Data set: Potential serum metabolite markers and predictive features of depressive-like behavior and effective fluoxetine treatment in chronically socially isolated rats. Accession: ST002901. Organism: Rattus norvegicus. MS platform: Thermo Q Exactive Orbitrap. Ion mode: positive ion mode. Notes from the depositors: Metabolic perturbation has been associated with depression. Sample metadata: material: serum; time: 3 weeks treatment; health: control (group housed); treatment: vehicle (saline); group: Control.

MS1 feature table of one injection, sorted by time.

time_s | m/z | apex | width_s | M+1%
522 | 127.0120 | 3.1e5 | 46 | -
522 | 115.0730 | 3.0e5 | 17 | -
522 | 70.0651 | 2.5e5 | 16 | -
522 | 220.0879 | 1.6e5 | 33 | -
522 | 672.4067 | 1.6e5 | 26 | -
522 | 342.3354 | 1.5e5 | 30 | -
522 | 116.1066 | 1.2e5 | 17 | -
526 | 807.6338 | 1.6e6 | 13 | -
526 | 207.0565 | 9.3e5 | 50 | 17
526 | 69.0447 | 4.7e5 | 17 | -
526 | 179.0616 | 3.4e5 | 40 | -
526 | 200.1276 | 2.9e5 | 14 | -
526 | 229.1540 | 1.9e5 | 13 | -
529 | 148.0964 | 1.6e6 | 10 | -
529 | 132.1084 | 1.4e6 | 20 | -
529 | 827.6965 | 8.4e5 | 14 | 62
529 | 160.1327 | 8.2e5 | 10 | -
529 | 80.0493 | 7.3e5 | 14 | -
533 | 783.6353 | 1.4e6 | 13 | 49
533 | 173.1281 | 1.2e6 | 10 | -
533 | 757.6196 | 1.1e6 | 13 | -
533 | 759.6342 | 1.1e6 | 10 | 39
533 | 829.7117 | 4.8e5 | 17 | 51
533 | 159.0903 | 4.4e5 | 17 | -
533 | 831.6901 | 2.0e5 | 13 | -
533 | 83.0678 | 1.7e5 | 50 | -
536 | 83.0699 | 1.2e5 | 33 | -
542 | 150.0580 | 1.2e6 | 20 | -
542 | 184.0644 | 5.4e5 | 20 | -
542 | 140.0104 | 3.5e5 | 23 | -
542 | 124.9991 | 3.0e5 | 27 | -
546 | 524.4115 | 1.4e6 | 13 | -
546 | 83.0574 | 8.6e5 | 20 | -
546 | 223.1072 | 6.9e5 | 10 | -
549 | 520.2982 | 1.1e6 | 13 | -
549 | 542.3234 | 1.0e6 | 13 | 39
549 | 130.5869 | 4.2e5 | 13 | -
549 | 534.3537 | 3.1e5 | 17 | -
553 | 508.3389 | 1.5e6 | 17 | 22
553 | 130.0831 | 7.4e5 | 17 | -
553 | 104.1032 | 2.5e5 | 16 | -
553 | 130.3338 | 1.9e5 | 13 | -
553 | 71.0723 | 1.4e5 | 20 | -
556 | 124.0831 | 1.6e6 | 17 | -
556 | 102.0547 | 7.2e5 | 10 | -
556 | 112.0502 | 5.9e5 | 13 | -
556 | 124.3339 | 4.8e5 | 17 | -
556 | 151.0576 | 4.6e5 | 10 | -
556 | 502.3280 | 2.9e5 | 20 | -
556 | 71.0712 | 2.5e5 | 20 | -
556 | 141.1019 | 1.4e5 | 59 | -
556 | 166.0610 | 1.3e5 | 20 | -
559 | 262.1642 | 7.1e5 | 16 | -
559 | 480.3082 | 6.7e5 | 13 | -
559 | 492.3065 | 5.3e5 | 13 | -
559 | 141.1130 | 2.3e5 | 36 | -
562 | 204.1226 | 1.3e6 | 16 | 10
562 | 560.3333 | 1.2e6 | 13 | 30
562 | 264.0778 | 1.1e6 | 10 | -
562 | 278.0934 | 8.6e5 | 10 | -
562 | 131.0812 | 8.0e5 | 10 | -
562 | 516.1162 | 6.2e5 | 10 | -
562 | 189.1229 | 3.5e5 | 13 | -
562 | 245.1488 | 3.1e5 | 13 | -
562 | 202.1182 | 3.0e5 | 10 | -
562 | 127.0724 | 2.9e5 | 13 | -
562 | 195.1231 | 2.8e5 | 13 | -
562 | 194.1171 | 1.1e5 | 39 | -
562 | 220.0882 | 1.0e5 | 36 | -
562 | 812.6689 | 8.4e4 | 19 | -
562 | 167.0890 | 8.2e4 | 36 | -
562 | 130.5331 | 6.4e4 | 36 | -
566 | 468.3427 | 9.6e5 | 13 | -
566 | 380.2549 | 8.8e5 | 29 | 24
566 | 83.0631 | 8.4e5 | 16 | -
566 | 266.0742 | 6.6e5 | 16 | -
566 | 480.3436 | 6.2e5 | 10 | -
566 | 74.0963 | 3.8e5 | 16 | -
566 | 538.3488 | 2.8e5 | 13 | -
566 | 382.2705 | 2.6e5 | 29 | 23
566 | 801.6802 | 2.2e5 | 26 | -
566 | 540.3650 | 1.8e5 | 13 | -
566 | 279.1331 | 1.6e5 | 16 | -
566 | 817.7039 | 1.5e5 | 26 | -
566 | 264.2678 | 1.4e5 | 23 | -
566 | 378.2393 | 1.4e5 | 23 | -
566 | 317.1445 | 1.2e5 | 13 | -
566 | 342.3357 | 1.1e5 | 13 | -
566 | 222.0673 | 6.0e4 | 36 | -
569 | 162.1113 | 1.6e6 | 13 | -
569 | 536.3334 | 8.5e5 | 16 | 23
569 | 129.1019 | 6.4e5 | 13 | -
569 | 144.0652 | 6.4e5 | 13 | -
569 | 115.0539 | 4.3e5 | 10 | -
569 | 132.0805 | 3.2e5 | 10 | -
569 | 510.3177 | 2.0e5 | 16 | -
569 | 424.1555 | 1.7e5 | 10 | -
569 | 120.0653 | 1.3e5 | 36 | -
569 | 130.0648 | 1.3e5 | 26 | -
569 | 69.0447 | 1.1e5 | 13 | -
569 | 317.2063 | 1.1e5 | 13 | -
569 | 256.2990 | 7.9e4 | 29 | -
569 | 206.1000 | 5.2e4 | 19 | -
572 | 378.1593 | 1.5e6 | 13 | -
572 | 180.0862 | 1.5e6 | 13 | 7
572 | 168.0651 | 7.3e5 | 16 | -
572 | 357.1057 | 4.4e5 | 16 | -
572 | 145.0492 | 4.2e5 | 13 | -
572 | 359.1026 | 4.1e5 | 13 | -
572 | 88.0503 | 3.7e5 | 16 | -
572 | 85.0282 | 3.7e5 | 13 | -
572 | 221.0914 | 2.9e5 | 13 | -
572 | 127.0386 | 2.5e5 | 16 | -
572 | 310.1273 | 1.8e5 | 23 | -
572 | 163.0596 | 1.6e5 | 13 | -
572 | 97.0282 | 1.4e5 | 29 | -
572 | 84.0662 | 1.2e5 | 53 | -
572 | 109.0282 | 8.2e4 | 23 | -
572 | 126.0546 | 6.2e4 | 26 | -
575 | 512.3335 | 1.7e6 | 19 | 30
575 | 443.2600 | 1.6e6 | 10 | -
575 | 120.1016 | 1.4e6 | 16 | -
575 | 273.1072 | 6.1e5 | 13 | -
575 | 64.0158 | 6.0e5 | 26 | -
575 | 102.0547 | 4.8e5 | 16 | -
575 | 88.0391 | 4.0e5 | 49 | -
575 | 328.1378 | 3.6e5 | 26 | -
575 | 130.0495 | 3.1e5 | 19 | -
575 | 180.1014 | 2.8e5 | 16 | -
575 | 203.0520 | 2.5e5 | 26 | -
575 | 814.6847 | 2.1e5 | 36 | -
575 | 142.0859 | 1.5e5 | 29 | -
575 | 301.1708 | 1.3e5 | 26 | -
575 | 272.0756 | 1.2e5 | 13 | -
575 | 272.1342 | 8.9e4 | 29 | -
575 | 198.1114 | 8.8e4 | 13 | -
575 | 290.1225 | 6.0e4 | 19 | -
575 | 177.0464 | 4.4e4 | 16 | -
579 | 119.0831 | 1.7e6 | 13 | -
579 | 298.1487 | 1.5e6 | 13 | -
579 | 74.0235 | 1.1e6 | 10 | -
579 | 815.6973 | 1.0e6 | 29 | 53
579 | 758.5668 | 7.4e5 | 19 | 54
579 | 80.0493 | 7.3e5 | 13 | -
579 | 76.0755 | 7.1e5 | 10 | -
579 | 159.1124 | 6.3e5 | 16 | 11
579 | 277.0885 | 5.9e5 | 13 | -
579 | 810.5972 | 3.6e5 | 16 | 45
579 | 782.5661 | 3.3e5 | 13 | 66
579 | 114.0912 | 3.3e5 | 16 | -
579 | 60.0556 | 3.2e5 | 13 | -
579 | 133.0606 | 2.6e5 | 26 | -
579 | 786.5980 | 2.5e5 | 29 | 57
579 | 111.0551 | 2.4e5 | 29 | -
579 | 527.0468 | 1.7e5 | 19 | -
579 | 230.1380 | 1.6e5 | 19 | -
579 | 70.0650 | 1.5e5 | 29 | -
579 | 233.1488 | 1.5e5 | 13 | -
579 | 244.1172 | 1.3e5 | 10 | -
579 | 258.1327 | 1.2e5 | 26 | -
579 | 125.1062 | 1.2e5 | 16 | -
579 | 802.6843 | 1.1e5 | 26 | -
579 | 829.7109 | 1.1e5 | 29 | 61
579 | 592.3225 | 1.0e5 | 20 | -
579 | 280.1376 | 9.6e4 | 23 | -
579 | 79.0414 | 8.7e4 | 33 | -
579 | 160.0965 | 8.6e4 | 26 | -
579 | 85.0839 | 8.4e4 | 46 | -
579 | 83.0396 | 8.0e4 | 29 | -
579 | 200.1275 | 7.8e4 | 26 | -
579 | 106.0523 | 7.4e4 | 29 | -
579 | 82.0524 | 5.4e4 | 23 | -
579 | 153.0657 | 5.4e4 | 36 | -
582 | 167.0811 | 1.0e6 | 13 | -
582 | 249.0080 | 7.3e5 | 13 | -
582 | 278.0932 | 7.1e5 | 13 | -
582 | 134.0809 | 2.0e5 | 16 | -
582 | 212.0946 | 1.7e5 | 20 | -
582 | 129.0656 | 1.2e5 | 23 | -
582 | 128.1066 | 1.0e5 | 29 | -
582 | 228.0972 | 9.4e4 | 29 | -
582 | 110.0598 | 7.0e4 | 33 | -
582 | 83.0512 | 6.9e4 | 36 | -
582 | 235.0892 | 6.8e4 | 33 | -
582 | 88.1118 | 5.4e4 | 33 | -
585 | 315.1109 | 1.7e6 | 10 | -
585 | 315.2267 | 8.6e5 | 10 | -
585 | 74.0962 | 3.6e5 | 19 | -
585 | 158.1068 | 3.4e5 | 13 | -
585 | 219.1332 | 1.5e5 | 20 | -
585 | 162.0577 | 7.2e4 | 33 | -
588 | 338.0489 | 1.6e6 | 13 | -
588 | 719.0555 | 1.5e6 | 13 | -
588 | 179.0399 | 1.5e6 | 13 | -
588 | 177.0429 | 1.4e6 | 13 | -
588 | 340.0460 | 1.3e6 | 13 | -
588 | 159.1143 | 1.1e6 | 16 | -
588 | 119.0907 | 9.7e5 | 23 | -
588 | 707.0735 | 8.4e5 | 13 | -
588 | 247.1280 | 5.8e5 | 20 | -
588 | 342.0432 | 5.2e5 | 16 | -
588 | 285.0458 | 4.8e5 | 13 | -
588 | 721.0525 | 4.3e5 | 13 | -
588 | 181.0370 | 4.3e5 | 13 | -
588 | 83.0636 | 3.2e5 | 29 | -
588 | 88.0633 | 2.8e5 | 16 | -
588 | 140.1066 | 2.1e5 | 13 | -
588 | 71.0369 | 1.7e5 | 13 | -
588 | 112.1118 | 1.6e5 | 13 | -
588 | 607.0530 | 1.6e5 | 13 | -
588 | 60.0809 | 7.0e4 | 39 | -
592 | 158.0958 | 2.2e5 | 13 | -
592 | 158.1365 | 1.7e5 | 13 | -
592 | 184.9327 | 1.3e5 | 16 | -
592 | 225.9589 | 1.1e5 | 26 | -
592 | 122.0961 | 1.0e5 | 33 | -
595 | 90.0547 | 5.2e5 | 69 | -
595 | 367.1485 | 4.4e5 | 19 | -
595 | 122.0266 | 3.5e5 | 71 | -
595 | 203.0519 | 3.2e5 | 10 | -
595 | 102.1275 | 1.4e5 | 39 | -
595 | 66.0338 | 1.4e5 | 266 | -
598 | 275.1955 | 1.4e6 | 10 | -
598 | 245.1598 | 7.9e5 | 19 | -
598 | 295.1277 | 5.7e5 | 16 | -
598 | 213.9823 | 3.7e5 | 16 | -
602 | 118.0768 | 1.6e6 | 26 | -
602 | 144.0968 | 1.0e6 | 13 | -
602 | 206.0807 | 2.5e5 | 13 | -
605 | 191.1044 | 1.7e6 | 10 | -
605 | 84.0806 | 1.5e6 | 52 | -
605 | 156.0738 | 1.3e6 | 10 | -
605 | 137.0594 | 9.8e5 | 10 | -
605 | 236.1618 | 7.7e5 | 13 | -
605 | 95.0489 | 5.5e5 | 10 | -
605 | 73.0881 | 1.5e5 | 13 | -
605 | 61.0285 | 1.3e5 | 91 | -
605 | 83.0399 | 8.4e4 | 39 | -
608 | 110.0200 | 1.4e6 | 13 | -
608 | 154.9897 | 4.6e5 | 23 | -
608 | 67.0416 | 3.6e5 | 65 | -
608 | 126.0659 | 2.5e5 | 26 | -
608 | 83.0683 | 1.5e5 | 58 | -
608 | 196.0163 | 1.3e5 | 36 | -
614 | 121.0806 | 1.4e6 | 10 | -
614 | 157.0969 | 1.3e6 | 10 | -
614 | 257.0210 | 3.4e5 | 13 | -
614 | 83.0568 | 2.7e5 | 36 | -
614 | 197.1028 | 2.7e5 | 10 | -
614 | 68.0495 | 2.2e5 | 13 | -
614 | 312.1100 | 2.1e5 | 20 | -
614 | 203.1497 | 1.9e5 | 13 | -
617 | 115.0864 | 8.7e5 | 10 | -
617 | 160.0964 | 8.1e5 | 10 | -
617 | 158.0808 | 5.4e5 | 16 | -
617 | 128.0702 | 3.5e5 | 39 | -
617 | 120.0653 | 1.4e5 | 16 | -
617 | 120.0555 | 1.4e5 | 72 | -
617 | 98.0599 | 1.1e5 | 13 | -
617 | 545.3413 | 9.8e4 | 26 | -
621 | 182.9846 | 1.1e6 | 49 | -
621 | 456.1850 | 6.5e5 | 26 | 28
621 | 138.9949 | 4.0e5 | 32 | -
621 | 197.0002 | 3.4e5 | 36 | -
621 | 148.0965 | 3.3e5 | 26 | -
621 | 212.0945 | 3.0e5 | 26 | -
621 | 105.0674 | 2.4e5 | 10 | -
621 | 133.0604 | 1.7e5 | 20 | -
621 | 76.0756 | 1.6e5 | 30 | -
621 | 114.0913 | 1.5e5 | 39 | -
621 | 224.0109 | 1.3e5 | 16 | -
621 | 105.1101 | 1.3e5 | 46 | -
621 | 139.9875 | 1.1e5 | 20 | -
621 | 759.5692 | 1.1e5 | 26 | 66
621 | 223.9877 | 1.0e5 | 13 | -
621 | 782.5658 | 9.5e4 | 30 | -
621 | 703.5711 | 7.9e4 | 13 | -
621 | 61.0528 | 7.5e4 | 16 | -
621 | 205.0964 | 7.0e4 | 10 | -
621 | 82.0416 | 6.8e4 | 66 | -
621 | 256.2990 | 6.1e4 | 23 | -
624 | 178.0858 | 1.6e6 | 13 | 9
624 | 245.1488 | 8.4e5 | 17 | 12
624 | 111.0551 | 1.2e5 | 20 | -
624 | 141.9580 | 5.4e4 | 13 | -
624 | 88.0504 | 5.0e4 | 17 | -
624 | 498.3445 | 5.0e4 | 17 | -
624 | 811.5993 | 3.8e4 | 17 | -
627 | 141.0712 | 7.8e4 | 13 | -
627 | 80.9478 | 5.9e4 | 17 | -
627 | 100.0391 | 3.6e4 | 17 | -
631 | 134.0809 | 1.3e6 | 10 | -
631 | 64.0158 | 8.4e5 | 30 | -
631 | 123.0550 | 5.9e5 | 23 | -
631 | 255.0968 | 2.7e5 | 13 | -
631 | 216.1225 | 1.9e5 | 23 | -
631 | 173.0780 | 1.0e5 | 13 | -
631 | 181.0078 | 9.1e4 | 13 | -
631 | 196.0963 | 7.3e4 | 17 | -
631 | 129.1020 | 6.4e4 | 17 | -
631 | 177.1017 | 4.8e4 | 13 | -
631 | 73.0840 | 3.6e4 | 13 | -
631 | 174.1120 | 2.5e4 | 13 | -
631 | 209.1379 | 2.0e4 | 13 | -
634 | 123.0852 | 9.1e5 | 26 | 10
634 | 259.0917 | 7.3e5 | 13 | -
634 | 105.0421 | 7.1e5 | 26 | -
634 | 280.1382 | 4.7e5 | 20 | 14
634 | 262.1277 | 3.7e5 | 13 | -
634 | 194.1171 | 2.9e5 | 20 | -
634 | 146.1171 | 2.7e5 | 20 | -
634 | 171.1487 | 2.2e5 | 59 | -
634 | 102.1275 | 2.0e5 | 30 | -
634 | 195.1223 | 1.5e5 | 26 | -
634 | 215.1386 | 1.1e5 | 10 | -
634 | 117.1020 | 1.0e5 | 13 | -
634 | 181.0587 | 9.8e4 | 17 | -
634 | 231.1445 | 8.9e4 | 20 | -
634 | 125.1071 | 8.2e4 | 20 | -
634 | 151.0962 | 7.5e4 | 20 | -
634 | 167.0123 | 5.1e4 | 13 | -
634 | 60.0808 | 5.1e4 | 26 | -
634 | 167.0447 | 5.1e4 | 13 | -
634 | 96.0442 | 4.6e4 | 17 | -
634 | 222.0852 | 4.5e4 | 13 | -
634 | 328.3196 | 4.5e4 | 20 | -
634 | 158.0961 | 4.4e4 | 13 | -
634 | 138.0911 | 4.4e4 | 17 | -
634 | 165.0097 | 4.2e4 | 13 | -
634 | 254.0935 | 3.8e4 | 20 | -
634 | 222.0672 | 3.7e4 | 17 | -
634 | 189.0462 | 3.5e4 | 13 | -
634 | 171.1377 | 3.4e4 | 13 | -
634 | 302.1699 | 3.3e4 | 13 | -
634 | 89.0707 | 3.2e4 | 13 | -
634 | 205.0411 | 3.1e4 | 13 | -
634 | 180.0651 | 3.1e4 | 13 | -
637 | 122.0710 | 7.7e5 | 13 | -
637 | 143.0811 | 4.3e5 | 10 | -
637 | 156.1015 | 2.0e5 | 10 | -
637 | 141.0656 | 1.8e5 | 13 | -
637 | 146.1650 | 8.3e4 | 13 | -
637 | 267.1710 | 3.7e4 | 17 | -
641 | 83.0581 | 6.8e5 | 30 | -
641 | 146.0808 | 4.4e5 | 17 | -
641 | 166.0860 | 3.8e5 | 17 | -
641 | 233.0781 | 1.8e5 | 30 | -
644 | 103.0388 | 1.5e6 | 17 | -
644 | 157.0971 | 1.1e6 | 20 | -
644 | 102.0912 | 1.1e6 | 17 | 4
644 | 361.1719 | 4.8e5 | 10 | -
644 | 60.0807 | 3.2e5 | 13 | -
644 | 60.0803 | 2.4e5 | 13 | -
644 | 85.0275 | 2.2e5 | 10 | -
644 | 79.0415 | 1.1e5 | 72 | -
644 | 100.1117 | 8.9e4 | 53 | -
644 | 142.1225 | 7.5e4 | 53 | -
644 | 111.0914 | 7.0e4 | 40 | -
647 | 162.1232 | 9.5e5 | 30 | 19
647 | 80.9929 | 9.4e5 | 13 | -
647 | 284.0287 | 8.9e5 | 13 | -
647 | 140.9946 | 7.7e5 | 13 | -
647 | 166.9504 | 4.6e5 | 13 | -
647 | 144.0649 | 3.7e5 | 20 | -
647 | 274.8725 | 3.7e5 | 16 | -
647 | 112.8956 | 3.0e5 | 13 | -
647 | 279.1000 | 2.7e5 | 10 | -
647 | 212.9556 | 2.1e5 | 16 | -
647 | 114.8926 | 1.7e5 | 10 | -
647 | 80.9866 | 1.6e5 | 13 | -
647 | 85.0277 | 1.5e5 | 23 | -
647 | 358.8334 | 1.4e5 | 20 | -
647 | 106.0524 | 5.6e4 | 62 | -
651 | 162.1342 | 5.1e5 | 20 | -
651 | 85.0282 | 1.1e5 | 16 | -
651 | 534.2941 | 1.1e5 | 43 | -
654 | 106.9503 | 1.4e5 | 23 | -
657 | 168.0432 | 4.8e5 | 10 | -
657 | 134.0810 | 3.2e5 | 10 | -
660 | 88.0755 | 6.1e5 | 16 | -
660 | 79.0289 | 4.1e5 | 425 | -
660 | 184.0939 | 3.7e5 | 13 | -
660 | 158.0940 | 3.0e5 | 10 | -
660 | 60.0558 | 2.8e5 | 10 | -
660 | 69.0447 | 1.1e5 | 62 | -
660 | 222.1134 | 9.9e4 | 26 | -
660 | 152.0700 | 9.6e4 | 23 | -
660 | 139.0863 | 9.4e4 | 10 | -
660 | 380.2549 | 7.9e4 | 26 | -
660 | 126.0911 | 7.8e4 | 16 | -
660 | 155.1177 | 7.7e4 | 16 | -
660 | 110.0599 | 6.7e4 | 29 | -
660 | 174.1274 | 5.6e4 | 32 | -
664 | 144.9819 | 1.1e6 | 26 | 4
664 | 182.9848 | 1.0e6 | 29 | -
664 | 84.0573 | 7.7e5 | 138 | -
664 | 166.0414 | 6.3e5 | 62 | -
664 | 130.1588 | 5.2e5 | 29 | -
664 | 72.0807 | 4.8e5 | 29 | -
664 | 129.0656 | 4.1e5 | 20 | -
